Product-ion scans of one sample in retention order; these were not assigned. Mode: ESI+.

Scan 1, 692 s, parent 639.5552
122.0942 <45> | 165.0095 <28> | 185.0794 <33> | 187.0038 <30> | 191.1356 <24> | 197.9691 <24> | 199.0906 <25> | 200.9510 <39> | 226.9512 <24> | 227.9487 <33> | 362.9362 <24> | 363.9275 <25> | 368.9559 <25> | 369.2120 <28> | 401.9347 <35> | 409.8283 <26> | 443.3274 <34> | 468.3069 <28> | 479.3440 <25> | 521.5916 <25> | 540.9193 <31> | 569.3142 <100> | 597.4805 <28> | 600.4465 <24> | 620.4322 <26> | 635.4357 <25> | 636.4453 <86> | 637.4612 <43>

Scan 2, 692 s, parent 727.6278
137.0031 <44> | 142.9405 <46> | 158.9565 <54> | 168.8998 <56> | 189.0887 <47> | 200.9482 <68> | 205.0793 <48> | 252.8782 <48> | 255.0580 <53> | 320.8542 <68> | 349.8604 <47> | 401.9304 <44> | 409.2685 <53> | 430.9229 <83> | 439.2807 <50> | 505.2466 <43> | 509.2265 <47> | 525.8314 <100> | 556.2065 <56> | 657.3331 <47> | 657.3708 <86> | 679.3150 <47> | 685.4332 <74> | 686.4289 <74> | 686.4629 <48> | 712.3840 <44> | 725.3599 <47> | 725.4456 <61>

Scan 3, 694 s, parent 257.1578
165.9618 <90> | 187.0583 <82> | 189.0970 <84> | 244.1542 <86> | 255.1840 <100>

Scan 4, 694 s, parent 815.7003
150.1222 <31> | 183.9819 <34> | 226.9523 <100> | 231.0422 <36> | 231.1027 <31> | 233.0832 <35> | 251.0114 <30> | 259.0934 <60> | 260.1640 <38> | 270.9853 <32> | 273.0760 <29> | 290.1658 <31> | 305.1009 <65> | 337.8533 <30> | 351.0265 <31> | 359.2317 <35> | 362.9207 <48> | 378.9109 <35> | 380.1903 <36> | 409.0875 <33> | 420.8950 <38> | 430.9304 <39> | 467.0633 <34> | 494.5608 <56> | 574.2984 <35> | 747.5795 <36> | 812.6228 <54> | 813.6151 <30>

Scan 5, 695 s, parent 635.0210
154.9378 <6> | 158.9638 <35> | 165.0861 <6> | 214.1543 <6> | 216.0573 <6> | 226.9518 <100> | 247.2108 <7> | 283.2682 <5> | 294.9402 <11> | 353.2707 <6> | 362.9247 <37> | 365.2079 <6> | 427.8569 <6> | 430.9138 <43> | 431.9090 <6> | 441.2975 <5> | 498.8980 <9> | 500.9081 <5> | 521.3004 <7> | 524.3207 <7> | 525.7583 <5> | 566.8905 <7> | 569.3133 <8> | 593.5978 <7> | 595.4877 <8> | 632.1161 <7> | 632.4204 <6> | 633.4394 <16>

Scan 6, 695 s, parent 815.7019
133.9825 <40> | 226.9516 <100> | 267.0001 <37> | 272.1198 <37> | 277.1854 <37> | 283.1208 <33> | 296.1316 <34> | 305.1056 <67> | 306.1075 <33> | 314.9725 <34> | 323.1137 <34> | 353.9255 <38> | 362.9238 <73> | 427.8610 <32> | 447.9356 <34> | 455.3025 <35> | 498.9123 <33> | 515.9008 <36> | 542.9297 <39> | 548.9651 <41> | 579.8099 <39> | 680.0983 <41> | 705.4218 <33> | 774.0435 <34> | 780.7738 <34> | 786.5462 <39> | 813.4873 <55> | 813.6133 <50>

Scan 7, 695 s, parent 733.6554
158.9627 <52> | 159.0820 <23> | 185.8951 <23> | 207.1020 <21> | 208.1485 <23> | 226.9495 <100> | 234.0768 <20> | 252.0970 <21> | 265.9691 <20> | 280.0963 <40> | 294.9356 <31> | 295.0948 <20> | 305.1473 <24> | 344.2365 <21> | 362.9203 <63> | 430.9084 <54> | 430.9479 <21> | 449.2160 <21> | 450.2229 <23> | 509.2309 <29> | 561.3433 <27> | 569.3088 <20> | 633.5620 <28> | 661.4517 <20> | 673.4660 <26> | 723.5922 <22> | 730.5247 <40> | 731.8256 <20>

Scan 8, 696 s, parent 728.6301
125.0206 <37> | 158.9690 <42> | 181.0438 <56> | 181.0782 <32> | 189.0914 <66> | 216.9181 <32> | 226.9509 <100> | 271.1588 <35> | 279.0825 <48> | 297.2353 <33> | 315.1070 <42> | 322.9047 <33> | 362.9449 <37> | 388.8725 <35> | 449.2422 <37> | 498.9059 <37> | 561.3328 <53> | 592.8066 <41> | 595.4294 <35> | 618.3948 <57> | 621.3613 <44> | 621.4040 <45> | 657.3610 <42> | 673.4545 <46> | 685.4286 <42> | 721.8268 <37> | 724.4971 <32> | 726.4666 <39>

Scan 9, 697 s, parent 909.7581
158.9642 <16> | 165.0226 <11> | 226.9505 <78> | 283.2654 <9> | 294.9371 <24> | 311.2899 <16> | 336.9309 <10> | 362.9277 <51> | 365.9696 <9> | 430.9150 <38> | 494.5664 <100> | 495.5671 <56> | 496.5728 <14> | 498.8893 <10> | 537.9066 <11> | 566.8970 <11> | 631.2501 <23> | 632.2576 <20> | 633.2928 <10> | 634.8748 <11> | 702.8499 <21> | 741.8674 <11> | 770.8362 <26> | 772.8717 <12> | 800.8034 <9> | 838.8336 <16> | 907.6892 <10> | 907.8604 <13>

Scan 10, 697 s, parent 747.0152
129.0694 <9> | 159.9645 <8> | 191.0699 <8> | 200.9612 <18> | 211.0703 <11> | 219.0545 <9> | 226.9467 <10> | 228.0888 <9> | 253.0716 <12> | 310.8510 <9> | 320.8583 <9> | 323.0734 <9> | 406.9697 <9> | 424.3578 <11> | 430.9144 <14> | 442.9176 <8> | 515.3395 <9> | 568.8802 <9> | 576.3911 <15> | 635.4499 <10> | 688.5126 <19> | 695.3484 <9> | 706.2426 <8> | 709.3832 <100> | 710.3788 <69> | 711.3767 <18> | 744.8397 <24> | 745.4220 <15>

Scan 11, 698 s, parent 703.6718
158.9633 <24> | 171.0587 <8> | 226.9518 <72> | 227.9540 <8> | 285.1576 <7> | 294.9400 <11> | 349.1181 <14> | 362.9243 <22> | 367.1352 <20> | 369.1439 <6> | 430.9139 <54> | 431.9141 <8> | 432.9093 <6> | 461.2584 <14> | 462.2605 <7> | 479.2603 <31> | 480.2614 <11> | 481.2596 <6> | 498.9025 <13> | 536.3223 <10> | 566.8888 <20> | 591.2426 <6> | 591.3878 <100> | 592.3945 <27> | 593.3950 <16> | 701.3844 <11> | 701.4362 <10> | 703.6738 <7>

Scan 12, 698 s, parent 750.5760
129.0513 <8> | 158.9655 <9> | 175.9525 <8> | 207.0716 <8> | 226.9496 <26> | 235.0587 <8> | 304.9673 <8> | 321.0628 <9> | 340.2172 <8> | 443.3073 <9> | 464.2666 <13> | 488.7756 <8> | 515.9180 <7> | 516.1168 <7> | 614.3515 <8> | 683.4437 <14> | 688.5213 <14> | 693.3414 <13> | 709.3804 <100> | 709.5306 <9> | 710.3882 <27> | 711.3794 <44> | 712.3826 <24> | 720.4923 <8> | 746.8457 <12> | 747.5762 <10> | 747.8529 <8> | 748.5359 <35>

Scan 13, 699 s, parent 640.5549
120.9887 <34> | 122.0966 <65> | 158.9645 <38> | 201.0586 <36> | 226.9541 <37> | 270.9792 <34> | 274.1694 <33> | 276.8382 <37> | 283.2636 <100> | 287.1437 <37> | 305.2071 <34> | 311.2898 <48> | 359.1719 <45> | 369.2242 <38> | 371.1644 <34> | 401.9431 <42> | 430.9134 <41> | 447.9029 <42> | 453.3099 <38> | 461.0454 <33> | 469.9371 <40> | 475.0890 <35> | 525.3123 <33> | 559.2719 <37> | 569.3115 <37> | 617.9080 <35> | 638.6808 <86> | 638.9219 <40>

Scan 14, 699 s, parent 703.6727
123.0462 <4> | 158.9625 <15> | 202.2569 <4> | 226.9509 <39> | 227.9516 <5> | 293.0856 <5> | 294.9421 <6> | 323.0951 <4> | 362.9233 <8> | 430.9146 <41> | 431.9145 <9> | 461.2519 <5> | 479.2621 <44> | 480.2704 <6> | 495.2676 <6> | 498.8999 <11> | 499.9009 <5> | 545.4473 <4> | 566.8957 <12> | 567.8895 <4> | 591.3871 <100> | 592.3871 <60> | 593.3845 <8> | 634.8616 <4> | 647.4558 <5> | 699.4795 <5> | 701.3969 <9> | 701.5012 <7>

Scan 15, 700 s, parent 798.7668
158.9606 <30> | 226.9523 <100> | 227.1991 <17> | 252.8740 <15> | 265.9580 <25> | 270.9760 <19> | 294.9374 <18> | 321.8586 <18> | 362.9276 <42> | 371.2078 <19> | 388.8460 <33> | 430.9158 <32> | 494.5620 <15> | 500.9094 <21> | 566.8875 <44> | 643.8787 <15> | 656.4727 <15> | 660.8087 <23> | 686.4598 <51> | 727.4613 <19> | 728.4572 <24> | 729.4485 <23> | 730.5214 <24> | 733.4810 <22> | 734.4923 <24> | 753.3845 <15> | 795.5263 <25> | 796.5139 <16>

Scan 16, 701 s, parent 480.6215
142.1617 <13> | 158.9675 <13> | 165.0126 <11> | 173.1344 <15> | 212.0055 <10> | 226.9505 <13> | 228.2338 <23> | 229.2286 <11> | 238.2520 <13> | 256.2630 <21> | 257.2693 <22> | 266.2895 <12> | 273.2381 <10> | 291.3136 <12> | 312.3621 <11> | 325.9131 <12> | 343.9868 <12> | 345.2132 <10> | 397.1546 <14> | 438.4678 <10> | 439.4699 <11> | 441.2976 <100> | 442.2974 <13> | 443.3011 <11> | 445.2164 <10> | 462.5065 <22> | 464.5008 <12> | 477.5159 <13>

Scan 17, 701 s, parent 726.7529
158.9721 <31> | 181.0431 <34> | 207.0625 <36> | 209.0863 <28> | 211.0649 <25> | 226.9512 <41> | 231.0974 <23> | 233.0710 <26> | 250.9428 <25> | 252.8756 <53> | 252.9806 <22> | 253.0686 <59> | 308.1488 <25> | 309.1452 <33> | 310.1432 <27> | 327.1450 <39> | 388.0032 <22> | 439.2607 <34> | 439.3198 <21> | 458.9675 <23> | 551.3999 <29> | 618.4037 <42> | 663.4260 <21> | 681.5290 <45> | 685.4388 <100> | 686.4412 <53> | 687.4531 <29> | 724.4761 <22>

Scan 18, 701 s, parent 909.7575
158.0226 <9> | 158.9626 <10> | 226.9496 <100> | 265.9568 <17> | 294.9395 <20> | 326.1812 <9> | 362.9279 <33> | 430.9154 <15> | 469.9426 <8> | 494.5667 <89> | 495.5721 <24> | 498.8930 <13> | 537.2232 <16> | 538.2109 <11> | 544.2819 <9> | 567.8870 <11> | 572.2780 <8> | 581.2130 <17> | 587.2640 <10> | 631.2501 <20> | 632.2671 <18> | 634.8752 <22> | 635.8776 <8> | 702.8627 <11> | 704.5175 <12> | 705.8842 <9> | 770.8504 <16> | 771.4850 <9>

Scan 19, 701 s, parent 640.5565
167.0074 <31> | 183.0632 <26> | 215.1172 <27> | 226.9527 <100> | 243.9529 <25> | 257.1340 <29> | 258.1370 <26> | 261.1255 <25> | 270.3118 <26> | 272.1799 <28> | 283.2625 <39> | 320.8530 <24> | 368.8693 <26> | 419.2253 <25> | 498.9255 <33> | 501.8590 <25> | 555.2187 <29> | 563.3132 <24> | 569.3146 <33> | 570.3198 <39> | 573.3420 <28> | 579.1078 <25> | 596.5004 <27> | 604.3951 <28> | 637.3809 <45> | 637.4498 <26> | 637.9045 <30> | 638.6881 <44>

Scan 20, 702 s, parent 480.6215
101.0615 <15> | 203.1265 <14> | 240.2664 <25> | 254.2760 <15> | 256.2591 <88> | 257.2641 <31> | 270.2917 <14> | 275.1752 <15> | 284.2936 <40> | 285.2987 <16> | 311.1212 <14> | 340.3640 <14> | 349.1988 <15> | 355.2753 <14> | 355.3728 <17> | 393.2098 <16> | 400.4364 <22> | 413.2524 <17> | 438.4625 <20> | 441.2951 <100> | 442.2973 <36> | 464.5000 <20> | 477.2800 <31> | 477.4123 <15> | 477.5151 <14> | 478.2990 <14> | 478.5252 <16> | 478.7350 <17>

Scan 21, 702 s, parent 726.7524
135.0422 <24> | 158.9635 <45> | 179.0624 <26> | 181.0518 <25> | 184.1145 <24> | 204.1431 <30> | 226.9515 <48> | 233.0797 <24> | 235.0586 <40> | 240.2677 <24> | 253.0700 <59> | 254.0761 <26> | 265.9579 <26> | 327.1445 <36> | 339.3294 <24> | 365.1972 <26> | 393.1861 <28> | 439.2668 <84> | 468.4197 <26> | 495.2376 <26> | 551.3926 <71> | 592.8049 <26> | 657.3638 <26> | 681.5250 <26> | 685.3304 <24> | 685.4350 <100> | 686.4430 <61> | 687.4402 <42>

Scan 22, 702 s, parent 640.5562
122.0947 <34> | 141.0957 <45> | 155.0719 <49> | 165.0200 <44> | 169.0889 <40> | 176.0633 <34> | 200.9541 <41> | 283.2635 <40> | 285.2751 <36> | 308.0295 <39> | 336.9144 <38> | 337.2578 <41> | 362.9456 <34> | 469.9326 <34> | 490.7970 <42> | 520.5749 <41> | 539.8793 <38> | 553.3064 <42> | 569.3134 <100> | 571.3146 <43> | 572.8075 <35> | 573.2743 <46> | 584.8821 <34> | 590.8748 <34> | 610.3879 <47> | 637.3435 <42> | 637.3788 <66> | 638.2209 <45>

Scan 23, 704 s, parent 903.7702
129.9845 <16> | 151.0345 <9> | 158.9617 <14> | 217.1122 <11> | 218.9192 <10> | 226.9506 <100> | 270.9826 <10> | 283.2656 <9> | 294.9285 <9> | 296.8999 <9> | 362.9233 <43> | 368.1698 <9> | 430.9080 <19> | 494.5672 <19> | 526.3713 <9> | 566.8915 <16> | 601.3943 <9> | 614.8304 <10> | 631.2487 <14> | 634.8778 <40> | 635.8622 <15> | 702.8635 <37> | 703.5102 <18> | 770.8452 <12> | 771.5229 <15> | 771.9928 <9> | 776.4003 <11> | 817.4629 <9>

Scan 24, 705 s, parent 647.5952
144.0637 <27> | 193.0365 <33> | 193.9943 <28> | 223.1412 <44> | 226.9475 <57> | 229.0747 <37> | 235.1261 <42> | 242.9251 <29> | 265.9420 <28> | 363.1698 <32> | 405.2218 <29> | 423.2074 <34> | 430.9070 <53> | 437.2532 <29> | 447.4360 <31> | 447.9001 <40> | 448.8979 <33> | 475.2996 <39> | 535.3236 <100> | 536.3329 <49> | 565.3457 <32> | 566.8733 <33> | 594.3393 <36> | 614.9245 <36> | 644.3593 <47> | 645.3885 <64> | 645.4965 <29> | 645.8550 <33>

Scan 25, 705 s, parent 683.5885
139.0727 <58> | 156.0599 <56> | 202.0759 <56> | 221.0762 <45> | 226.9525 <100> | 240.1046 <50> | 241.1078 <52> | 262.1812 <45> | 295.0240 <46> | 297.1814 <45> | 309.1388 <53> | 327.1467 <53> | 355.0671 <66> | 356.0676 <48> | 357.0710 <48> | 358.0719 <44> | 360.0252 <46> | 419.2333 <61> | 429.0929 <87> | 470.9260 <46> | 498.9164 <45> | 512.3088 <45> | 597.3218 <75> | 613.3337 <89> | 640.5457 <46> | 640.5859 <49> | 649.1515 <44> | 680.3340 <58>

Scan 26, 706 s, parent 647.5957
122.0922 <22> | 158.9657 <20> | 174.9430 <13> | 194.1272 <13> | 212.0590 <17> | 226.9489 <48> | 255.1018 <14> | 291.2860 <13> | 335.2036 <13> | 362.9305 <17> | 367.1394 <13> | 423.2025 <29> | 424.2114 <22> | 447.9081 <15> | 461.2642 <22> | 467.9376 <15> | 475.3000 <17> | 499.9120 <13> | 515.8843 <13> | 535.2280 <16> | 535.3220 <100> | 536.3309 <31> | 537.3265 <20> | 591.3833 <16> | 593.3978 <13> | 635.4030 <23> | 639.4978 <14> | 645.3738 <19>

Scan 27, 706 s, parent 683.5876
149.0454 <47> | 151.0369 <46> | 199.1275 <54> | 209.0802 <60> | 222.0839 <45> | 226.9492 <100> | 235.0570 <68> | 241.0890 <46> | 242.9155 <46> | 253.0757 <69> | 294.9474 <47> | 305.1624 <50> | 327.1407 <44> | 341.0179 <43> | 355.0678 <81> | 360.0415 <44> | 365.1973 <48> | 429.0927 <69> | 520.5706 <47> | 521.5881 <48> | 557.8046 <48> | 573.4890 <59> | 597.3182 <51> | 613.4246 <52> | 614.3417 <45> | 641.5155 <48> | 680.3489 <47> | 681.4559 <92>

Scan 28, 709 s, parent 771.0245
158.9647 <23> | 226.9506 <100> | 227.9561 <8> | 265.9671 <9> | 269.9909 <8> | 294.9341 <16> | 362.9284 <58> | 408.2435 <8> | 430.9164 <42> | 439.2608 <8> | 470.3471 <9> | 498.9021 <25> | 499.9077 <8> | 535.2105 <8> | 537.9025 <11> | 566.8884 <38> | 568.8882 <8> | 581.3840 <8> | 634.8679 <16> | 644.8889 <8> | 685.4089 <8> | 703.5117 <37> | 704.5150 <27> | 705.5173 <14> | 736.9466 <8> | 768.5665 <8> | 769.4293 <8> | 769.4806 <12>

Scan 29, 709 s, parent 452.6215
149.0211 <83> | 215.2512 <75> | 225.1490 <74> | 228.2706 <94> | 242.2840 <58> | 285.0535 <96> | 306.1640 <66> | 319.3821 <72> | 367.9865 <81> | 385.1840 <70> | 409.4225 <68> | 413.2775 <68> | 414.3375 <79> | 435.4197 <68> | 450.1126 <100> | 450.2350 <94> | 450.2688 <79> | 450.3153 <83>

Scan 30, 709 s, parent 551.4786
156.0698 <30> | 198.2188 <28> | 199.0911 <32> | 200.0976 <30> | 203.0614 <36> | 214.9886 <28> | 215.1111 <32> | 226.9460 <38> | 227.9586 <30> | 232.9765 <31> | 243.1793 <33> | 256.2621 <38> | 264.9691 <33> | 282.3197 <30> | 317.1171 <33> | 330.1331 <28> | 349.1804 <29> | 362.9382 <35> | 418.4470 <29> | 450.5180 <29> | 480.5658 <29> | 481.2653 <100> | 492.5446 <45> | 494.5739 <29> | 514.3012 <33> | 534.5109 <30> | 548.5515 <28> | 549.3519 <46>

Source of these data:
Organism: Cyanobacteria
Instrument: maXis
Preparation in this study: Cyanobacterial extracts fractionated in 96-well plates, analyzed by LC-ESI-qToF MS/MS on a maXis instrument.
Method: LC-ESI-qToF MS/MS, maXis
Study: Cyanobacteria
